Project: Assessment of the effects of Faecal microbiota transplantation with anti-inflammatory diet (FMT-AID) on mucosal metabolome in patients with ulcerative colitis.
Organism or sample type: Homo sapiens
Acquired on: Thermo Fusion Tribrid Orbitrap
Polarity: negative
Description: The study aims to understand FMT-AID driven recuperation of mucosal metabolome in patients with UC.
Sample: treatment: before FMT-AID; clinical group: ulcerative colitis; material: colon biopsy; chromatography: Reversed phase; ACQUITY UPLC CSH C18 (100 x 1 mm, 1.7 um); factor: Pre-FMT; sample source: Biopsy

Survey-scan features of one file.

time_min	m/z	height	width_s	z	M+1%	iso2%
11.68	619.289	9.0e4	39	1	36	-
11.68	443.248	8.6e4	11	1	20	-
11.68	599.321	7.5e4	39	1	30	-
11.68	776.545	7.3e4	28	1	38	11
11.68	391.226	7.0e4	121	-	-	-
11.68	370.296	6.4e4	9	-	-	-
11.68	571.289	4.6e4	39	1	48	-
11.68	597.305	4.0e4	39	1	32	-
11.68	489.253	3.4e4	9	-	-	-
11.68	666.441	3.0e4	11	1	49	-
11.68	852.577	3.0e4	28	1	42	-
11.68	90.994	2.9e4	18	-	-	-
11.68	467.278	2.2e4	85	-	-	-
11.68	462.277	2.2e4	7	-	-	-
11.68	885.551	2.1e4	44	1	58	-
11.68	605.443	1.9e4	18	-	-	-
11.68	703.279	1.9e4	14	-	-	-
11.68	744.564	1.8e4	18	-	-	-
11.68	311.179	1.5e4	23	-	-	-
11.68	810.530	1.5e4	109	-	-	-
11.68	511.310	1.3e4	34	-	-	-
11.68	512.269	1.2e4	41	-	-	-
11.68	787.533	1.1e4	57	-	-	-
11.68	769.503	1.1e4	21	-	-	-
11.68	657.332	1.1e4	55	-	-	-
11.68	535.311	9.4e3	21	-	-	-
11.71	562.224	5.1e4	11	1	35	-
11.71	580.362	3.4e4	11	-	-	-
11.71	570.466	3.1e4	18	1	36	31
11.71	360.268	2.7e4	11	-	-	-
11.71	621.306	1.5e4	130	-	-	-
11.71	789.225	1.4e4	14	-	-	-
11.71	597.485	1.4e4	9	-	-	-
11.71	455.195	1.4e4	9	-	-	-
11.71	636.350	1.3e4	7	-	-	-
11.71	429.286	1.3e4	7	-	-	-
11.71	392.208	1.3e4	36	-	-	-
11.71	455.248	9.2e3	25	-	-	-
11.71	213.018	7.3e3	12	-	-	-
11.74	592.257	8.9e4	12	1	23	-
11.74	209.095	6.0e4	85	-	-	-
11.74	598.274	4.1e4	12	1	23	-
11.74	660.245	2.9e4	12	-	-	-
11.74	148.939	2.1e4	36	-	-	-
11.74	397.227	1.8e4	123	-	-	-
11.74	401.148	1.7e4	11	-	-	-
11.74	462.324	1.7e4	7	-	-	-
11.74	462.315	1.6e4	11	-	-	-
11.74	462.405	1.5e4	9	-	-	-
11.74	174.951	1.5e4	12	-	-	-
11.74	312.973	1.4e4	62	-	-	-
11.74	104.929	1.4e4	39	-	-	-
11.74	520.258	1.3e4	7	-	-	-
11.74	68.996	1.3e4	87	-	-	-
11.77	492.310	4.4e4	14	-	-	-
11.77	494.325	4.3e4	12	-	-	-
11.77	394.175	1.5e4	23	-	-	-
11.77	453.232	1.0e4	28	-	-	-
11.77	427.111	9.6e3	14	-	-	-
11.80	146.923	1.1e5	16	-	-	-
11.80	259.028	6.6e4	92	-	-	-
11.80	379.156	5.7e4	32	1	21	-
11.80	548.297	4.1e4	12	-	-	-
11.80	353.143	3.9e4	11	-	-	-
11.80	610.268	1.3e4	12	-	-	-
11.80	308.907	1.1e4	28	-	-	-
11.83	405.171	2.6e4	11	-	-	-
11.83	412.192	2.4e4	12	-	-	-
11.83	333.136	2.1e4	30	-	-	-
11.83	307.265	2.0e4	11	-	-	-
11.83	408.216	2.0e4	68	-	-	-
11.83	254.623	1.8e4	12	-	-	-
11.83	253.217	1.7e4	12	-	-	-
11.83	172.991	1.5e4	36	-	-	-
11.83	719.274	1.4e4	7	-	-	-
11.83	342.183	1.2e4	71	-	-	-
11.83	667.063	1.1e4	68	-	-	-
11.83	528.264	1.0e4	32	-	-	-
11.83	215.018	8.8e3	12	-	-	-
11.86	245.049	4.9e4	50	-	-	-
11.86	176.960	3.2e4	53	-	-	-
11.86	226.966	2.9e4	46	-	-	-
11.86	622.409	2.5e4	18	1	44	-
11.86	336.160	2.0e4	41	-	-	-
11.86	369.174	2.0e4	46	-	-	-
11.86	172.958	1.9e4	20	-	-	-
11.86	174.960	1.7e4	30	-	-	-
11.86	455.142	1.7e4	27	-	-	-
11.86	174.931	1.5e4	32	-	-	-
11.86	91.014	1.2e4	20	-	-	-
11.86	117.936	1.1e4	48	-	-	-
11.86	469.158	1.0e4	23	-	-	-
11.89	552.367	1.1e5	14	1	32	-
11.89	194.924	8.0e4	44	-	-	-
11.89	117.919	7.7e4	59	-	-	-
11.89	407.188	4.9e4	30	1	22	-
11.89	148.919	4.9e4	37	-	-	-
11.89	102.933	3.6e4	39	-	-	-
11.89	365.140	3.1e4	32	-	-	-
11.89	243.947	3.0e4	43	-	-	-
11.89	324.882	2.4e4	27	-	-	-
11.89	502.860	2.1e4	27	-	-	-
11.89	434.872	2.0e4	25	-	-	-
11.89	115.907	1.9e4	27	-	-	-
11.89	288.937	1.9e4	28	-	-	-
11.89	134.922	1.6e4	64	-	-	-
11.89	174.952	1.5e4	9	-	-	-
11.89	246.937	1.5e4	37	-	-	-
11.89	441.127	1.4e4	25	-	-	-
11.89	325.148	1.3e4	151	-	-	-
11.89	196.922	1.1e4	53	-	-	-
11.89	452.845	1.1e4	11	-	-	-
11.89	500.279	1.0e4	11	-	-	-
11.89	208.922	9.6e3	30	-	-	-
11.89	150.934	9.2e3	20	-	-	-
11.89	471.242	9.0e3	27	-	-	-
11.92	440.889	8.7e4	37	-	-	-
11.92	393.172	6.3e4	32	-	-	-
11.92	322.887	6.0e4	28	-	-	-
11.92	133.923	5.7e4	60	-	-	-
11.92	302.634	5.7e4	21	2	36	-
11.92	390.874	3.9e4	28	-	-	-
11.92	419.240	2.9e4	12	-	-	-
11.92	130.929	2.5e4	25	-	-	-
11.92	414.890	1.7e4	25	-	-	-
11.92	392.870	1.6e4	25	-	-	-
11.92	244.948	1.1e4	59	-	-	-
11.92	199.007	1.1e4	20	-	-	-
11.92	393.241	1.1e4	20	-	-	-
11.92	461.159	1.1e4	11	-	-	-
11.92	388.874	9.1e3	37	-	-	-
11.92	213.964	8.7e3	18	-	-	-
11.95	98.939	1.1e5	60	-	-	-
11.95	102.932	7.7e4	57	-	-	-
11.95	260.916	6.0e4	41	-	-	-
11.95	464.315	3.8e4	16	1	28	-
11.95	260.902	3.7e4	53	-	-	-
11.95	328.881	3.6e4	14	-	-	-
11.95	160.977	2.6e4	52	-	-	-
11.95	194.906	2.5e4	18	-	-	-
11.95	458.862	2.4e4	30	-	-	-
11.95	355.167	2.0e4	37	-	-	-
11.95	115.934	1.9e4	27	-	-	-
11.95	130.960	1.9e4	41	-	-	-
11.95	332.877	1.6e4	11	-	-	-
11.95	156.996	1.4e4	39	-	-	-
11.95	518.287	1.2e4	11	-	-	-
11.95	174.981	1.2e4	53	-	-	-
11.95	460.857	1.2e4	20	-	-	-
11.95	257.919	1.1e4	46	-	-	-
11.95	318.852	1.0e4	9	-	-	-
11.95	114.949	9.4e3	16	-	-	-
11.98	198.923	1.0e5	12	-	-	-
11.98	154.933	8.6e4	14	-	-	-
11.98	180.862	7.6e4	14	-	-	-
11.98	200.920	6.3e4	12	-	-	-
11.98	266.910	6.0e4	12	-	-	-
11.98	136.872	5.8e4	14	-	-	-
11.98	156.930	5.5e4	12	-	-	-
11.98	188.894	4.5e4	12	-	-	-
11.98	190.891	4.3e4	12	-	-	-
11.98	202.918	3.9e4	12	-	-	-
11.98	268.907	3.3e4	12	-	-	-
11.98	110.943	3.2e4	12	-	-	-
11.98	158.928	3.1e4	12	-	-	-
11.98	144.904	3.0e4	12	-	-	-
11.98	166.994	2.9e4	25	-	-	-
11.98	334.898	2.9e4	12	-	-	-
11.98	146.901	2.5e4	12	-	-	-
11.98	182.859	2.5e4	16	-	-	-
11.98	262.912	2.5e4	41	-	-	-
11.98	256.881	2.4e4	12	-	-	-
11.98	330.878	2.2e4	12	-	-	-
11.98	130.947	1.8e4	44	-	-	-
11.98	184.858	1.8e4	12	-	-	-
11.98	182.861	1.7e4	16	-	-	-
11.98	396.868	1.7e4	11	-	-	-
11.98	112.999	1.4e4	23	-	-	-
11.98	112.971	1.4e4	64	-	-	-
11.98	159.947	1.3e4	44	-	-	-
11.98	114.939	1.2e4	12	-	-	-
11.98	148.900	1.1e4	9	-	-	-
11.98	140.868	1.1e4	7	-	-	-
12.01	170.833	1.0e5	46	-	-	-
12.01	178.865	6.2e4	14	-	-	-
12.01	134.875	4.7e4	16	-	-	-
12.01	396.891	2.7e4	30	-	-	-
12.01	174.829	2.5e4	46	-	-	-
12.01	270.906	2.4e4	12	-	-	-
12.01	258.878	2.2e4	11	-	-	-
12.01	112.940	2.2e4	12	-	-	-
12.01	402.885	2.0e4	12	-	-	-
12.01	138.869	1.9e4	16	-	-	-
12.01	138.871	1.9e4	14	-	-	-
12.01	336.895	1.6e4	11	-	-	-
12.01	606.275	1.4e4	36	-	-	-
12.01	207.012	1.3e4	28	-	-	-
12.01	324.869	1.1e4	7	-	-	-
12.01	257.049	1.0e4	28	-	-	-
12.01	445.239	9.7e3	11	-	-	-
12.01	320.849	9.4e3	7	-	-	-
12.04	168.836	6.6e4	52	-	-	-
12.04	172.832	1.8e4	50	-	-	-
12.04	174.951	1.7e4	75	-	-	-
12.04	311.935	1.7e4	39	-	-	-
12.04	570.847	1.7e4	30	-	-	-
12.04	582.881	1.6e4	30	-	-	-
12.04	182.900	1.3e4	62	-	-	-
12.04	126.979	1.2e4	20	-	-	-
12.04	246.577	1.1e4	20	-	-	-
12.04	398.887	1.0e4	27	-	-	-
12.04	326.866	9.9e3	11	-	-	-
12.04	462.880	9.0e3	16	-	-	-
12.07	154.974	5.6e4	30	-	-	-
12.07	172.830	5.0e4	48	-	-	-
12.07	198.932	4.9e4	43	-	-	-
12.07	328.904	4.4e4	32	-	-	-
12.07	576.864	2.6e4	43	-	-	-
12.07	259.934	2.2e4	44	-	-	-
12.07	315.127	1.9e4	21	-	-	-
12.07	330.899	1.8e4	36	-	-	-
12.07	526.849	1.3e4	34	-	-	-
12.07	174.827	1.1e4	62	-	-	-
12.07	218.972	9.9e3	14	-	-	-
12.07	264.935	9.4e3	14	-	-	-
12.07	169.014	8.9e3	20	-	-	-
12.07	181.977	8.6e3	41	-	-	-
12.07	388.969	7.6e3	11	-	-	-
12.10	152.978	7.7e4	48	-	-	-
12.10	446.906	6.1e4	44	-	-	-
12.10	244.972	4.7e4	21	-	-	-
12.10	508.877	4.6e4	41	-	-	-
12.10	287.612	1.9e4	25	-	-	-
12.10	238.078	1.5e4	21	-	-	-
12.10	216.977	1.5e4	14	-	-	-
12.10	334.969	1.1e4	7	-	-	-
12.10	395.909	1.1e4	25	-	-	-
12.10	323.125	1.0e4	20	-	-	-
12.10	420.907	9.4e3	23	-	-	-
12.10	464.879	9.2e3	28	-	-	-
12.10	456.862	9.0e3	28	-	-	-
12.10	256.992	8.3e3	14	-	-	-
12.10	321.905	7.5e3	11	-	-	-
12.13	231.052	5.2e4	23	-	-	-
12.13	246.075	4.2e4	27	-	-	-
12.13	270.971	3.8e4	23	-	-	-
12.13	185.038	3.4e4	27	-	-	-
12.13	242.976	3.4e4	23	-	-	-
12.13	233.057	2.2e4	28	-	-	-
12.13	115.907	1.8e4	27	-	-	-
12.13	374.907	1.6e4	48	-	-	-
12.13	116.915	1.3e4	23	-	-	-
12.13	266.919	1.3e4	32	-	-	-
12.13	116.931	1.2e4	50	-	-	-
12.13	130.948	1.2e4	14	-	-	-
12.13	327.921	1.2e4	36	-	-	-
12.13	638.835	1.1e4	20	-	-	-
12.13	112.972	1.1e4	76	-	-	-
12.13	386.862	8.7e3	16	-	-	-
12.13	249.964	8.3e3	28	-	-	-
12.13	124.894	7.1e3	39	-	-	-
12.16	140.986	9.5e4	57	-	-	-
12.16	192.993	6.2e4	28	-	-	-
12.16	294.954	2.3e4	20	-	-	-
12.16	328.890	2.3e4	36	-	-	-
12.16	266.018	2.1e4	23	-	-	-
12.16	253.919	1.6e4	44	-	-	-
12.16	302.899	1.6e4	69	-	-	-
12.16	294.885	1.5e4	75	-	-	-
12.16	115.924	1.4e4	32	-	-	-
12.16	644.852	1.3e4	32	-	-	-
12.16	202.961	1.3e4	28	-	-	-
12.16	164.998	1.2e4	30	-	-	-
12.16	251.031	1.1e4	25	-	-	-
12.16	247.065	1.1e4	20	-	-	-
12.16	504.865	1.1e4	52	-	-	-
12.16	498.848	1.0e4	39	-	-	-
12.16	240.075	9.7e3	11	-	-	-
12.16	262.070	9.2e3	16	-	-	-
12.16	243.033	9.1e3	20	-	-	-
12.16	318.875	8.7e3	18	-	-	-
12.16	122.975	7.1e3	25	-	-	-
12.19	202.997	7.0e4	32	-	-	-
12.19	267.044	6.7e4	30	2	28	-
12.19	266.036	5.0e4	28	2	21	-
12.19	300.902	4.3e4	71	-	-	-
12.19	514.893	3.6e4	44	-	-	-
12.19	145.923	3.5e4	103	-	-	-
12.19	368.890	3.4e4	50	-	-	-
12.19	384.936	3.3e4	43	-	-	-
12.19	320.953	2.0e4	21	-	-	-
12.19	254.054	1.9e4	32	-	-	-
12.19	436.877	1.8e4	46	-	-	-
12.19	280.938	1.7e4	27	-	-	-
12.19	188.903	1.5e4	43	-	-	-
12.19	362.873	1.2e4	59	-	-	-
12.19	349.907	1.0e4	41	-	-	-
12.19	299.919	9.8e3	53	-	-	-
12.19	442.894	9.1e3	27	-	-	-
12.19	396.877	9.0e3	18	-	-	-
12.19	162.934	7.5e3	36	-	-	-
12.22	230.956	7.9e4	41	-	-	-
12.22	91.013	3.8e4	9	-	-	-
12.22	207.968	1.8e4	43	-	-	-
12.22	204.957	1.7e4	34	-	-	-
12.22	136.894	1.7e4	68	-	-	-
12.22	258.021	1.5e4	28	-	-	-
12.22	240.929	1.4e4	62	-	-	-
12.22	174.960	1.4e4	44	-	-	-
12.22	236.026	1.3e4	18	-	-	-
12.22	430.860	1.3e4	52	-	-	-
12.22	248.073	1.3e4	27	-	-	-
12.22	116.942	1.3e4	102	-	-	-
12.22	233.067	1.1e4	18	-	-	-
12.22	246.062	1.1e4	11	-	-	-
12.22	115.923	1.0e4	27	-	-	-
12.22	254.073	9.5e3	11	-	-	-
12.22	314.055	8.5e3	39	-	-	-
12.25	306.919	3.0e4	62	-	-	-
12.25	370.887	1.3e4	64	-	-	-
12.25	222.948	1.2e4	55	-	-	-
12.25	216.922	1.1e4	21	-	-	-
12.25	178.963	1.0e4	41	-	-	-
12.25	115.907	9.3e3	12	-	-	-
12.25	130.957	9.2e3	9	-	-	-
12.25	282.029	8.4e3	18	-	-	-
12.25	566.835	8.3e3	25	-	-	-
12.25	177.903	6.3e3	14	-	-	-
12.28	256.955	7.5e4	48	-	-	-
12.28	150.983	2.7e4	44	-	-	-
12.28	306.938	2.3e4	34	-	-	-
12.28	100.923	1.2e4	16	-	-	-
12.28	297.036	1.1e4	28	-	-	-
12.28	259.010	9.0e3	12	-	-	-
12.28	174.931	8.2e3	36	-	-	-
12.31	228.960	4.0e4	50	-	-	-
12.31	238.932	3.8e4	68	-	-	-
12.31	284.878	1.5e4	27	-	-	-
12.31	243.890	1.1e4	43	-	-	-
12.31	174.002	9.0e3	41	-	-	-
12.31	323.029	6.8e3	18	-	-	-
12.34	215.922	7.4e4	30	-	-	-
12.34	112.999	1.9e4	43	-	-	-
12.34	168.991	8.3e3	44	-	-	-
12.34	296.890	8.3e3	44	-	-	-
12.34	197.022	8.3e3	39	-	-	-
12.37	185.911	2.3e4	30	-	-	-
12.40	172.868	1.3e4	68	-	-	-
12.40	279.867	1.2e4	43	-	-	-
12.40	339.878	1.0e4	36	-	-	-
12.40	225.017	8.9e3	44	-	-	-
12.40	162.049	7.4e3	11	-	-	-
12.40	344.040	7.0e3	12	-	-	-
12.43	226.996	1.9e4	46	-	-	-
12.43	136.964	1.9e4	64	-	-	-
12.43	324.529	1.6e4	64	-	-	-
12.43	342.060	1.5e4	46	-	-	-
12.43	351.905	1.4e4	46	-	-	-
12.43	171.043	9.7e3	23	-	-	-
12.43	331.846	7.9e3	20	-	-	-
12.43	222.886	7.2e3	21	-	-	-
12.46	119.947	8.0e4	71	-	-	-
12.46	90.994	4.2e4	52	-	-	-
12.46	177.957	3.0e4	71	-	-	-
12.46	121.904	1.1e4	60	-	-	-
12.46	329.849	9.8e3	41	-	-	-
12.48	193.952	2.6e4	44	-	-	-
12.48	462.067	1.4e4	48	-	-	-
12.48	235.858	9.1e3	34	-	-	-
12.48	126.881	8.5e3	43	-	-	-
12.48	346.056	7.9e3	25	-	-	-
12.48	176.884	7.9e3	32	-	-	-
12.48	155.035	7.5e3	20	-	-	-
12.48	159.103	7.2e3	25	-	-	-
12.48	236.858	6.7e3	12	-	-	-
12.48	228.903	5.9e3	11	-	-	-
12.51	104.954	5.8e4	87	-	-	-
12.51	91.013	3.1e4	9	-	-	-
12.51	92.928	2.7e4	64	-	-	-
12.51	203.886	1.7e4	43	-	-	-
12.51	233.861	1.5e4	41	-	-	-
12.51	316.532	1.3e4	52	-	-	-
12.54	121.944	2.5e4	79	-	-	-
12.54	234.912	2.0e4	82	-	-	-
12.54	174.960	8.7e3	21	-	-	-
12.54	112.040	6.4e3	11	-	-	-
12.57	134.894	1.1e5	69	-	-	-
12.57	211.918	5.1e4	59	-	-	-
12.57	94.925	1.8e4	62	-	-	-
12.57	135.895	1.4e4	50	-	-	-
12.57	90.997	9.7e3	30	-	-	-
12.57	229.012	8.8e3	64	-	-	-
12.57	314.023	7.9e3	14	-	-	-
12.57	171.831	6.3e3	11	-	-	-
12.60	232.915	5.6e4	87	-	-	-
12.60	221.843	3.8e4	60	-	-	-
12.60	134.866	2.8e4	57	-	-	-
12.60	317.831	2.4e4	52	-	-	-
12.60	322.114	2.0e4	94	-	-	-
12.60	222.950	2.0e4	59	-	-	-
